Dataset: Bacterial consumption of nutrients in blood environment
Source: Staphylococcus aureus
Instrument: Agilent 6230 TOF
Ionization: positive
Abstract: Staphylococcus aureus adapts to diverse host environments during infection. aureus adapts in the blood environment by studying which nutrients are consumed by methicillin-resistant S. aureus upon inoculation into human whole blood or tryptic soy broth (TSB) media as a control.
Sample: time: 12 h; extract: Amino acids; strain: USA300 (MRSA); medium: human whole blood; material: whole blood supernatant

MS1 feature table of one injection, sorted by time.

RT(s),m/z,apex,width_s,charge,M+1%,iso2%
1179,323.164,7.5e3,28,-,-,-
1180,159.003,1.4e4,6,-,-,-
1180,178.123,8.7e3,23,-,-,-
1180,204.026,6.6e3,7,-,-,-
1181,115.045,3.0e4,77,-,-,-
1181,213.108,1.6e4,31,-,-,-
1181,232.152,7.8e3,8,-,-,-
1181,175.033,7.2e3,6,-,-,-
1182,248.090,1.2e4,13,-,-,-
1182,399.246,8.3e3,68,-,-,-
1182,219.059,7.3e3,11,-,-,-
1183,178.127,9.5e3,6,-,-,-
1184,337.053,1.1e4,67,-,-,-
1184,276.093,8.0e3,6,-,-,-
1185,200.053,1.2e4,8,-,-,-
1185,179.541,8.2e3,126,-,-,-
1186,293.131,1.8e4,16,-,-,-
1186,335.035,1.0e4,36,-,-,-
1186,256.114,6.8e3,14,-,-,-
1186,277.174,6.6e3,15,-,-,-
1187,297.151,1.1e4,36,-,-,-
1187,236.108,1.0e4,5,-,-,-
1187,327.147,9.6e3,26,-,-,-
1187,192.083,9.2e3,18,-,-,-
1187,216.087,8.0e3,21,-,-,-
1188,219.055,8.3e3,44,-,-,-
1188,266.110,8.0e3,9,-,-,-
1188,316.976,7.2e3,18,-,-,-
1189,84.994,1.1e4,10,-,-,-
1190,252.989,6.6e3,12,-,-,-
1191,293.127,2.0e4,29,-,-,-
1191,223.103,1.9e4,26,-,-,-
1191,272.103,1.0e4,14,-,-,-
1191,113.048,8.8e3,83,-,-,-
1191,352.959,7.5e3,16,-,-,-
1191,219.138,7.5e3,14,-,-,-
1191,204.023,6.9e3,11,-,-,-
1193,104.105,1.4e4,35,-,-,-
1193,277.109,9.5e3,23,-,-,-
1193,315.031,8.4e3,12,-,-,-
